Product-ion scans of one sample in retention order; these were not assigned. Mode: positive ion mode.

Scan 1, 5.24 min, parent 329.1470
strong (>30%): 329.148 285.196 138.128 181.134
medium (5-30%): 262.083 296.095 310.108 287.135 289.119 303.108 288.122 310.139 288.094 259.119 314.114 204.099 271.158 297.172 284.120 315.174 313.145 255.107 272.114

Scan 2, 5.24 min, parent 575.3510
strong (>30%): 529.167 444.199 532.242 557.161 560.245 560.181 457.215 280.106 531.193 556.196 534.195 483.224 471.197 558.238 517.217

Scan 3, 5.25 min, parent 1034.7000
strong (>30%): 481.265 960.769 686.267 439.276 957.351 708.260 542.176 653.314 480.189 305.146 492.463 565.228 1018.473 531.209 641.325 604.342 333.094 478.274 702.342 875.270 881.348 455.029 501.215 557.231 672.265 508.225 583.225 671.172

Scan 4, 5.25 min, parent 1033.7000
strong (>30%): 902.452 733.167 996.381 824.284 1003.453 522.285 888.517 461.125 648.223 378.057 434.442 219.094 478.283 502.220 680.257 690.245
medium (5-30%): 376.217 542.288 778.279 832.384 487.287 721.454 394.187 568.354 604.260 292.173 442.207 481.231

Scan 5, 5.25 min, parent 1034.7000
strong (>30%): 526.187 888.332 765.373 109.068 907.246 560.229 490.174 933.253 685.236 390.175 1018.355 480.252 1016.498 966.465 639.196 379.225 833.363 967.425 671.336 959.430 949.367 586.228 136.075 480.270 367.200 250.133 719.270 842.299

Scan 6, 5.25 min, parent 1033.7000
strong (>30%): 675.333 953.111 350.074 419.233 974.331 598.301 485.224 213.157 515.151 105.072 365.146 839.371 895.285 494.268 596.263 305.704 963.435 560.639 997.060 646.325 579.297 435.212 454.546 651.324 792.317 1002.370 538.055 339.215

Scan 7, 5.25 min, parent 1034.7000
strong (>30%): 280.085 581.167 411.082 321.185 605.252 455.236 480.256 512.235 903.480 1016.333 803.309 811.453 562.181 764.320 747.435 706.398 531.216 322.176 605.276 660.640 297.193 478.291 254.205 581.225 715.356
medium (5-30%): 529.676 537.186 862.334

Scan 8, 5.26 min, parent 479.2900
strong (>30%): 479.293 365.205
medium (5-30%): 366.208 252.121 319.199
weak (<5%): 206.115 367.209 234.110 347.195

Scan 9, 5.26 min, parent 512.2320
strong (>30%): 512.226 466.221
medium (5-30%): 368.258 468.213 353.137 467.221 369.263
weak (<5%): 355.133 469.205 370.267 469.229 184.061 354.134 283.073 281.089 495.146 494.174 440.169 354.155 186.051 368.174

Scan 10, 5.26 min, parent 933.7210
strong (>30%): 478.289
medium (5-30%): 479.290 480.265
weak (<5%): 365.205 480.301

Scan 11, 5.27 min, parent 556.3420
strong (>30%): 538.314 539.319
medium (5-30%): 538.182 514.222 514.202 539.165 537.240 538.231 410.215 401.152 477.198 438.227 516.181 540.168 540.194 541.319 362.152 528.733 541.161 474.196 468.220 386.165

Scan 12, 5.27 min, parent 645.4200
strong (>30%): 295.169 627.367 628.373
medium (5-30%): 591.344 609.358 610.363 296.173 629.377 185.096 277.156 313.178 592.342
weak (<5%): 235.110 573.344 611.365 121.065 574.342 592.365 177.052 630.255 537.290 579.331 237.130 376.261 517.338 225.126 267.170

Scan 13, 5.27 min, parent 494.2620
strong (>30%): 236.150 477.154 435.172 477.255 452.201 355.175 463.187 368.229 476.206 478.233 480.368 475.205 453.123 478.200 468.216 160.079 477.228 479.307

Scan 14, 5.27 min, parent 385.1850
strong (>30%): 368.347 366.134 368.174 328.097 356.126 368.131 128.108 341.223 369.157 237.152 359.143 328.130 369.351 328.156 370.155

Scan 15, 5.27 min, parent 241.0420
strong (>30%): 173.071 213.106 212.104 199.082 223.086 197.071 216.103
medium (5-30%): 227.067 214.085 213.094 201.071 185.073 200.102 214.107 157.069 225.077 186.095 185.104 198.077 225.103 213.079 226.095 197.095 215.116 132.043 200.065 226.046 131.069

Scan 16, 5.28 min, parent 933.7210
strong (>30%): 478.285 807.522 618.246 793.432 926.462 571.244 903.306
medium (5-30%): 293.157 738.879 498.377 317.183 830.319 616.242 231.046 636.233 576.176 906.396 702.171 916.412 542.258 883.339 608.312 870.416 663.317 305.125 242.121 279.181 311.201

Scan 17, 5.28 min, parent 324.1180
strong (>30%): 324.122
medium (5-30%): 306.114 309.117 308.121 305.121 270.114 308.095
weak (<5%): 294.111 282.114 214.121 266.115 280.108 265.086 296.122 283.148 307.083 263.111 295.095 276.107 265.118 266.152 261.103 282.079 226.084 280.142 267.116 297.080 279.123

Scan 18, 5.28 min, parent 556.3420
strong (>30%): 412.256 538.317 477.224 512.187 375.130 528.212 541.227
medium (5-30%): 539.246 513.248 440.225 540.324 538.195 413.180 540.173 540.209 413.260

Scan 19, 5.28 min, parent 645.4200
strong (>30%): 627.367 295.170 628.367 296.179 609.355
medium (5-30%): 177.056 626.223 566.251 626.268 630.213 185.099 591.352 585.244 617.362 601.209 145.028 610.373 558.296 513.115 291.172 420.174 585.281

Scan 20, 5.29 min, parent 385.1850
strong (>30%): 385.182
medium (5-30%): 343.136 328.128 368.353 370.148 366.151 359.126 328.153 341.136 316.132 342.119 367.134 329.146 359.175 370.110

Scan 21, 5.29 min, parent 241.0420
strong (>30%): 214.087 213.101 227.061 212.108 173.072 212.076 199.098 241.043 160.074 186.093 196.113 200.110 202.089 172.085 223.092 213.079 226.080 210.104 228.084 224.105
medium (5-30%): 185.098 198.089 225.097 187.087 200.078 215.070 215.089 163.114

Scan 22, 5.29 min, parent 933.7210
strong (>30%): 498.365 915.392 392.245 688.377 863.476 728.624 432.236 808.312 902.363 516.202 682.200 807.501 471.228 457.123 430.712 251.063 743.177 275.170 732.138 422.114 916.425 478.265 253.160 590.753 890.313 915.329 874.360
medium (5-30%): 358.106

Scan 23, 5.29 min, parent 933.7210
strong (>30%): 342.104 309.144 436.330 807.503 550.256 377.167 854.798 742.608 451.199 707.443 916.313 428.200 498.202 588.201 807.435 918.532
medium (5-30%): 617.296 917.349 238.105 584.401 166.085 351.131 916.227 155.085 819.211 559.270 635.141 896.367

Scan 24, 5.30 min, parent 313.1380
strong (>30%): 313.140 267.172 295.171 181.099
medium (5-30%): 209.134 193.101 183.118 284.173 167.080 128.060 294.101 235.147 215.112 221.132 207.112 284.129 266.126 240.147 227.099 137.062 223.148 253.162 241.155 249.127 249.162 244.094 241.064 241.122

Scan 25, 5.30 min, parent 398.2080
strong (>30%): 358.238 380.220 338.210
medium (5-30%): 359.242 381.235 359.101 383.132 382.142 310.181 301.155 384.181 335.126 355.147 359.134 382.193 380.181 381.211 367.132 358.108 381.136

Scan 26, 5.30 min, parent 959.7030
strong (>30%): 812.495 812.452 813.493
medium (5-30%): 814.503 131.085 668.296

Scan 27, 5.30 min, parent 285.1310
strong (>30%): 268.090 267.173 244.096 270.161 239.146 228.103 240.099 243.100
medium (5-30%): 269.079 242.119 268.111 256.139 239.173 257.112 241.126 256.098 267.112 258.094 187.108 226.085 271.138 242.102 240.044 229.107 256.077 243.069 161.058 257.042

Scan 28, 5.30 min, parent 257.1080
strong (>30%): 214.084 213.078 228.103 153.100
medium (5-30%): 238.091 185.087 240.105 241.066 241.104 230.112 229.100 186.091 215.101 210.093 242.114 239.073 200.107 214.123 242.080 215.076 187.103 211.079 232.114 217.096 216.139 218.092 215.124

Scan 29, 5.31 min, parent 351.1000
strong (>30%): 305.129 313.179 308.126 333.118 312.121 158.059 307.137
medium (5-30%): 334.138 306.129 335.140 335.098 310.146 271.103 322.129 191.153 324.105 309.111 334.106 323.128 310.113 309.176 265.085 276.060

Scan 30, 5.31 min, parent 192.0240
strong (>30%): 138.067 151.055
medium (5-30%): 152.055 178.076 165.073 110.070 150.048 190.080 179.081
weak (<5%): 177.080 83.060 167.093 119.090 164.068 167.072 162.098 176.065 137.026

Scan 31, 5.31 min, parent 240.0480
strong (>30%): 195.094 211.078 224.107 214.086 226.080 225.068 212.105 197.087 212.073 213.088 213.057 200.066 214.118 201.070 225.050 198.092 224.070 197.062 195.078 196.081 223.080 154.064 170.094
medium (5-30%): 209.080

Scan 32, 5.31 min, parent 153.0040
strong (>30%): 127.056 151.053 129.066 128.050 131.042 141.071

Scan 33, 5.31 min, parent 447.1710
strong (>30%): 370.215 388.217 404.218 420.255 414.154 360.195 391.143 418.239 388.140 337.214 430.195 401.178 429.134

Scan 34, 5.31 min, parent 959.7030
strong (>30%): 812.495 547.344 603.277 925.597 177.050 669.112 801.267 923.569 719.439 551.326 215.200 641.285 155.074 726.376 362.031 464.241 812.437 788.343 900.329 229.120 478.207 928.336 576.178 211.146 435.090 792.868 735.346 480.190

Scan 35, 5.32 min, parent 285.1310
strong (>30%): 267.175 271.127 268.133 268.094 244.097 240.041 240.137 242.086 242.117 269.081 266.116 256.105 257.077 146.064 257.099 269.122 229.079 268.171 266.088 270.068 239.144 256.129 230.116 255.088 228.083 202.076 215.073

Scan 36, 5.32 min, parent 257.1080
strong (>30%): 228.102 213.076 214.088 238.085
medium (5-30%): 153.104 240.103 242.080 241.077 186.087 216.102 218.092 210.091 199.074 238.120 229.132 215.089

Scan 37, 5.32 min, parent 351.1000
strong (>30%): 305.127 306.151
medium (5-30%): 334.116 306.115 158.059 268.108 308.130 322.141 322.112 310.140 332.109 292.094 313.191 269.121 294.117 309.137 323.122 336.165

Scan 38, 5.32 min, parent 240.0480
strong (>30%): 224.105 225.083 212.108 180.079 213.102 172.087 171.069 224.089 202.079 197.096 199.077 214.121 222.097 203.081 201.049 227.078 198.095 213.078 196.106 201.092 224.069 200.066 211.073 195.080 198.075 210.065 196.075 199.151

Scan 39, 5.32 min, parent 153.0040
strong (>30%): 115.059 114.045 151.048 127.052 151.058 113.964

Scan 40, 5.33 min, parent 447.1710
strong (>30%): 419.252 430.205 432.140 429.145 404.136 370.215 405.182 420.251 406.188 430.163 431.157
medium (5-30%): 327.192 429.214 404.177 432.190 416.147 337.209

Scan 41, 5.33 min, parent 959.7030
strong (>30%): 589.382 375.310 563.180 131.086 482.200 539.092 944.297 515.273
medium (5-30%): 770.350 843.769 108.038 944.548 683.376 849.565 331.182 834.304 885.311 271.092 500.205 533.277 604.082 715.295 419.670 581.097 347.275 594.091 774.345 345.962

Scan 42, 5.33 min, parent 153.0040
strong (>30%): 151.050 129.069 127.054 114.049 128.060 124.062
medium (5-30%): 69.045 126.042

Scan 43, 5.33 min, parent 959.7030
strong (>30%): 819.338 793.156 829.276 304.190 898.133 490.277 899.287 929.559 547.344 323.203 563.218 813.495 296.200 325.137 757.494 585.373 131.084 560.286 789.286 593.180 690.682 842.264 247.106 589.400 740.231 748.201 701.216 176.098

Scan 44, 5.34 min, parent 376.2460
strong (>30%): 233.071 221.164 261.068 153.103 332.135 359.146 348.138 333.112 205.080 305.129 361.122 359.106 249.161 360.121 334.106

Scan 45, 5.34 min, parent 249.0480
strong (>30%): 234.082 231.077 223.145 206.083
medium (5-30%): 181.103 235.088 235.108 225.081 167.088 233.100 208.093 221.130 230.115 207.081 131.089 219.104 209.129 223.068 232.115 183.114 208.110 222.087 224.106 221.072

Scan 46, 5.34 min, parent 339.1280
strong (>30%): 339.132
medium (5-30%): 323.112 324.096 296.128 324.126 323.142 322.108 320.093 283.099 297.135 320.134 297.081 321.112 294.115 310.145 279.116 322.148 311.170 245.122 299.132 298.163 299.095 282.120 323.172 311.121 292.130 139.087 270.116

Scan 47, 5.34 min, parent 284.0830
strong (>30%): 256.100 269.099 257.110 243.098 241.124 266.078 241.100 242.109 270.123 266.115 268.133 242.125 201.065 269.111 244.096 267.052 255.096 267.106 240.103 202.086 229.078

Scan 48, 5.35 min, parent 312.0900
strong (>30%): 312.087
medium (5-30%): 296.114 285.158 174.078 295.112 295.094 255.099 281.092 294.115 283.133 286.162 297.119 187.087 254.118 268.123 255.178 175.084 270.109 269.126 240.102 267.148 254.087 275.083 296.086

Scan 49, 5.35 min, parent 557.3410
strong (>30%): 444.245 213.100
medium (5-30%): 513.211 541.256 539.216 331.153 540.318 542.160 185.109 542.341 542.223 540.201 498.180 322.183 445.261 398.245 531.260 512.181 513.240 511.175 389.144 379.728 514.169

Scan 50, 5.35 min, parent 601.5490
strong (>30%): 585.264 93.072 483.262 583.263 265.257 486.175 559.259 403.165 424.146 586.206

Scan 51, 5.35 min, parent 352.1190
strong (>30%): 334.144 309.122 310.153 334.107 228.100 287.116 335.139 311.134 308.098 338.102 306.157 326.136 335.114 337.127 309.151 336.124 294.152 309.104 334.162 312.102 310.125 336.165 252.122

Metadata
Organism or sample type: Lecanicillium psalliotae
MS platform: Xevo TQ MS
Study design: Pure cultures of the hyperparasitic fungus Lecanicillium psalliotae were grown on different solid substrates (oats, brown rice, white rice, coffee) to compare their metabolite profiles. Runs include blanks and a pooled QC.
Strain: H35
Medium: coffee
Project: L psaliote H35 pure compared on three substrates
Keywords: Hyperparasite fungi
